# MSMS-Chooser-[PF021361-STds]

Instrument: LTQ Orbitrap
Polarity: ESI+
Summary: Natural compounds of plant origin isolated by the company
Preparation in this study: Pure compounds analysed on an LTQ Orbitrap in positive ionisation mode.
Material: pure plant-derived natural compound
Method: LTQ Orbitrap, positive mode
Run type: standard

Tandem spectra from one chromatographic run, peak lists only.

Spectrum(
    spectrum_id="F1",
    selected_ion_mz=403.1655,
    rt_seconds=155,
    peakList=[
    (150.9507, 11),
    (196.9561, 16),
    (226.8931, 8),
    (264.8728, 8),
    (282.8837, 16),
    (324.8762, 16),
    (342.8874, 18),
    (376.1555, 18),
    (387.1342, 11),
    (403.1653, 100)
]
)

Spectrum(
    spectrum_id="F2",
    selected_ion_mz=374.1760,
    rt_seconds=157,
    peakList=[
    (225.8855, 23),
    (295.0978, 5),
    (313.8840, 13),
    (314.8914, 5),
    (330.1492, 5),
    (339.0877, 12),
    (358.1436, 24),
    (359.1527, 6),
    (374.1757, 100)
]
)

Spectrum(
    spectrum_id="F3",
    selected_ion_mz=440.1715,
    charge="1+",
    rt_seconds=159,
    peakList=[
    (92.0065, 3),
    (295.1010, 5),
    (347.1201, 3),
    (362.1407, 31),
    (375.1103, 5),
    (390.1357, 100),
    (391.1245, 2),
    (394.1295, 3),
    (408.1456, 16),
    (440.1715, 4)
]
)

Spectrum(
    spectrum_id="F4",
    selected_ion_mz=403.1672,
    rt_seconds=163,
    peakList=[
    (134.9567, 10),
    (178.9470, 10),
    (196.9584, 20),
    (226.8947, 15),
    (264.8748, 14),
    (282.8842, 21),
    (324.8774, 16),
    (342.8891, 10),
    (376.1565, 20),
    (403.1673, 100)
]
)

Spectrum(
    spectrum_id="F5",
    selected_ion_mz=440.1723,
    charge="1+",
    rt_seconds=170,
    peakList=[
    (295.0976, 5),
    (323.0940, 5),
    (333.1386, 3),
    (362.1404, 25),
    (375.1097, 5),
    (390.0844, 6),
    (390.1351, 100),
    (408.1459, 16),
    (422.1671, 3),
    (440.1734, 4)
]
)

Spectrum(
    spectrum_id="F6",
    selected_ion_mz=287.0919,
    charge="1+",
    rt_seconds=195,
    peakList=[
    (196.9566, 5),
    (208.8826, 7),
    (226.8940, 23),
    (228.0782, 7),
    (254.8898, 6),
    (264.8733, 7),
    (271.0609, 11),
    (272.0681, 9),
    (282.8841, 12),
    (287.0917, 100)
]
)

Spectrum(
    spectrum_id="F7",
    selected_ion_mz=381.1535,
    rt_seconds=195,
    peakList=[
    (84.0450, 100),
    (85.0480, 23),
    (159.0806, 13),
    (246.1121, 20),
    (247.1158, 21),
    (296.0998, 10),
    (298.1523, 18),
    (361.1653, 7),
    (363.1803, 46),
    (381.1506, 19)
]
)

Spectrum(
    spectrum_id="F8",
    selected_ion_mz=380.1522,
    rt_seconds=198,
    peakList=[
    (84.0450, 100),
    (151.0759, 5),
    (159.0808, 23),
    (246.1129, 46),
    (295.0985, 7),
    (297.1491, 27),
    (346.1427, 9),
    (360.1604, 14),
    (362.1759, 83),
    (380.1497, 9)
]
)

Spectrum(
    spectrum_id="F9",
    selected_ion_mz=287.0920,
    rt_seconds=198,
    peakList=[
    (121.0648, 18),
    (149.0606, 11),
    (208.8829, 17),
    (212.0838, 14),
    (226.8931, 57),
    (228.0776, 12),
    (254.8879, 21),
    (264.8740, 29),
    (282.8834, 44),
    (287.0910, 100)
]
)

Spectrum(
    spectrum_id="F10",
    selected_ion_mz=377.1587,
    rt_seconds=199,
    peakList=[
    (150.9503, 7),
    (178.8716, 6),
    (178.9453, 8),
    (196.9566, 10),
    (211.2362, 6),
    (277.2930, 7),
    (316.8877, 9),
    (333.1323, 7),
    (361.1285, 12),
    (377.1580, 100)
]
)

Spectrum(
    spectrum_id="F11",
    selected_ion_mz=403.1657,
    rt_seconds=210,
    peakList=[
    (134.9558, 23),
    (150.9514, 19),
    (178.9457, 20),
    (196.9567, 35),
    (226.8942, 20),
    (264.8729, 27),
    (282.8829, 26),
    (324.8761, 29),
    (342.8871, 28),
    (403.1652, 100)
]
)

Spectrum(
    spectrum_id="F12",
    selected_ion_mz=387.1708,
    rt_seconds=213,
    peakList=[
    (192.9103, 20),
    (238.9165, 14),
    (248.9010, 19),
    (266.9110, 37),
    (303.1258, 14),
    (308.9036, 17),
    (355.1429, 10),
    (371.1383, 12),
    (385.1549, 18),
    (387.1707, 100)
]
)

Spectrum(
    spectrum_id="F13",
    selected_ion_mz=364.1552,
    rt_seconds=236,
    peakList=[
    (68.0499, 9),
    (194.9609, 6),
    (224.8984, 6),
    (262.8766, 6),
    (263.8772, 5),
    (296.1405, 10),
    (323.8786, 6),
    (340.8920, 7),
    (348.1226, 16),
    (364.1531, 100)
]
)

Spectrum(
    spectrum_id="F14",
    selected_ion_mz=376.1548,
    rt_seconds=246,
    peakList=[
    (67.0859, 5),
    (90.0635, 5),
    (130.9804, 7),
    (178.9461, 13),
    (196.9551, 7),
    (332.1274, 7),
    (360.1216, 18),
    (361.1314, 7),
    (376.1535, 100)
]
)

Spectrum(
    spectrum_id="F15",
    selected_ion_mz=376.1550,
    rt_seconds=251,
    peakList=[
    (92.0050, 16),
    (114.8939, 7),
    (167.8282, 7),
    (178.9463, 11),
    (212.8625, 7),
    (232.2489, 6),
    (316.8877, 8),
    (360.1234, 15),
    (361.1286, 9),
    (376.1549, 100)
]
)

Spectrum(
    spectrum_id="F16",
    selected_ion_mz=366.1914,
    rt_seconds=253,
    peakList=[
    (134.9559, 70),
    (150.9511, 86),
    (152.9669, 61),
    (178.9457, 62),
    (196.9567, 100),
    (226.8936, 92),
    (264.8731, 87),
    (282.8828, 79),
    (324.8765, 97),
    (342.8868, 68)
]
)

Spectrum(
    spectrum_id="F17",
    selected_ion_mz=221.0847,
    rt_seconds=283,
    peakList=[
    (91.0577, 73),
    (134.9561, 52),
    (135.9570, 47),
    (150.9510, 69),
    (151.9521, 62),
    (152.9659, 45),
    (153.9680, 50),
    (168.9612, 45),
    (179.9473, 51),
    (197.9583, 100)
]
)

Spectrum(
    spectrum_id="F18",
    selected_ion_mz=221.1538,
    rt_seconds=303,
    peakList=[
    (134.9559, 49),
    (135.9571, 43),
    (150.9512, 61),
    (151.9524, 59),
    (152.9507, 100),
    (153.9680, 44),
    (154.9653, 47),
    (170.9617, 77),
    (197.9589, 79),
    (198.9550, 58)
]
)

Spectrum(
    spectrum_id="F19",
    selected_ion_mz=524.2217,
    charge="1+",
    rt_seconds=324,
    peakList=[
    (121.9850, 7),
    (178.1485, 8),
    (215.9951, 8),
    (357.8987, 8),
    (396.1250, 11),
    (398.1408, 100),
    (439.1654, 10),
    (442.1674, 73),
    (483.1880, 8),
    (501.2042, 22)
]
)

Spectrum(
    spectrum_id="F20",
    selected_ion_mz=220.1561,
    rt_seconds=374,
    peakList=[
    (61.0114, 12),
    (72.9376, 6),
    (79.0218, 10),
    (90.9481, 6),
    (134.9562, 75),
    (150.9512, 100),
    (152.9668, 75),
    (168.9617, 52),
    (178.9461, 46),
    (196.9567, 89)
]
)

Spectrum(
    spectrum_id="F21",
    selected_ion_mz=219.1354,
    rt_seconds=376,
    peakList=[
    (61.0114, 10),
    (79.0217, 13),
    (133.9594, 17),
    (134.9561, 76),
    (150.9511, 100),
    (152.9667, 75),
    (168.9616, 53),
    (178.9459, 47),
    (196.9566, 89),
    (219.1366, 11)
]
)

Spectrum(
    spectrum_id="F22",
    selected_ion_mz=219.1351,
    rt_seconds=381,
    peakList=[
    (61.0114, 11),
    (79.0219, 10),
    (133.9591, 15),
    (134.9560, 71),
    (150.9510, 100),
    (152.9667, 73),
    (168.9617, 47),
    (178.9458, 50),
    (195.9600, 11),
    (196.9564, 84)
]
)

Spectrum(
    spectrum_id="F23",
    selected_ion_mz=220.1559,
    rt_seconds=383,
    peakList=[
    (61.0114, 9),
    (72.9376, 5),
    (79.0217, 10),
    (90.9480, 7),
    (134.9561, 70),
    (150.9512, 100),
    (152.9668, 66),
    (168.9617, 49),
    (178.9459, 47),
    (196.9566, 80)
]
)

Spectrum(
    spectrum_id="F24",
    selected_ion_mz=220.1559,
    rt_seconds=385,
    peakList=[
    (61.0114, 9),
    (72.9376, 6),
    (79.0216, 9),
    (134.9560, 69),
    (150.9510, 100),
    (152.9666, 78),
    (168.9615, 54),
    (178.9458, 53),
    (192.9620, 5),
    (196.9564, 89)
]
)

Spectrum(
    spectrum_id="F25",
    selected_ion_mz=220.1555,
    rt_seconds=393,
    peakList=[
    (61.0113, 10),
    (79.0216, 11),
    (90.9479, 6),
    (134.9559, 77),
    (150.9509, 100),
    (152.9666, 72),
    (168.9615, 51),
    (178.9458, 47),
    (196.9563, 85),
    (220.1558, 7)
]
)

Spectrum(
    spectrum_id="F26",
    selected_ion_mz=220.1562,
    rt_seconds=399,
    peakList=[
    (61.0114, 9),
    (72.9376, 6),
    (79.0218, 9),
    (134.9563, 71),
    (150.9513, 100),
    (152.9669, 73),
    (168.9619, 50),
    (178.9462, 46),
    (196.9568, 90),
    (220.1562, 7)
]
)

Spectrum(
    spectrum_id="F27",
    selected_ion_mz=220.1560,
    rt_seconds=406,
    peakList=[
    (61.0114, 10),
    (79.0217, 10),
    (90.9481, 5),
    (134.9562, 74),
    (150.9512, 100),
    (152.9668, 67),
    (168.9617, 49),
    (178.9461, 44),
    (196.9567, 82),
    (220.1563, 7)
]
)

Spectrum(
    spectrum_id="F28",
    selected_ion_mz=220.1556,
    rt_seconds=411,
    peakList=[
    (61.0112, 10),
    (79.0216, 9),
    (90.9479, 6),
    (134.9559, 73),
    (150.9509, 100),
    (152.9666, 73),
    (168.9614, 56),
    (178.9457, 46),
    (196.9563, 79),
    (220.1559, 9)
]
)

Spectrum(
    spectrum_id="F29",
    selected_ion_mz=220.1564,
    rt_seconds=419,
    peakList=[
    (61.0115, 9),
    (79.0220, 9),
    (134.9564, 73),
    (150.9515, 100),
    (152.9671, 69),
    (168.9620, 50),
    (177.1136, 6),
    (178.9463, 49),
    (196.9570, 92),
    (220.1570, 11)
]
)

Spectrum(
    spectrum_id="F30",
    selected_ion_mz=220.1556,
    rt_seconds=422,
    peakList=[
    (61.0113, 9),
    (79.0217, 11),
    (134.9560, 79),
    (150.9510, 100),
    (152.9667, 74),
    (168.9615, 50),
    (177.1135, 6),
    (178.9458, 48),
    (196.9564, 86),
    (220.1561, 14)
]
)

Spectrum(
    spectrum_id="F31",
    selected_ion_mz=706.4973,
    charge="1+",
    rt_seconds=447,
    peakList=[
    (57.0707, 14),
    (147.1164, 4),
    (249.9790, 4),
    (327.0782, 21),
    (383.1415, 31),
    (439.2047, 40),
    (495.2669, 75),
    (551.3300, 40),
    (607.3900, 27),
    (663.4548, 100)
]
)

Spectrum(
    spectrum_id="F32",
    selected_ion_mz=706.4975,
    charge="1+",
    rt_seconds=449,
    peakList=[
    (57.0707, 12),
    (96.8775, 4),
    (327.0777, 34),
    (383.1419, 46),
    (439.2036, 47),
    (495.2660, 90),
    (551.3280, 44),
    (607.3936, 25),
    (663.4551, 100),
    (670.6438, 5)
]
)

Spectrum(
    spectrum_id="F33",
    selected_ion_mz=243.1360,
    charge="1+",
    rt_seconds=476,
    peakList=[
    (120.0561, 15),
    (134.0716, 13),
    (136.0877, 10),
    (161.0827, 100),
    (175.0982, 9),
    (179.0932, 22),
    (202.1092, 89),
    (203.1170, 11),
    (220.1203, 41),
    (243.1362, 62)
]
)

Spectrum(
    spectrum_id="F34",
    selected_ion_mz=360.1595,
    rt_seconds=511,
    peakList=[
    (102.8906, 6),
    (110.0737, 6),
    (250.9379, 6),
    (308.8990, 8),
    (319.7931, 8),
    (336.8017, 12),
    (336.8950, 11),
    (344.1263, 25),
    (345.7305, 7),
    (360.1589, 100)
]
)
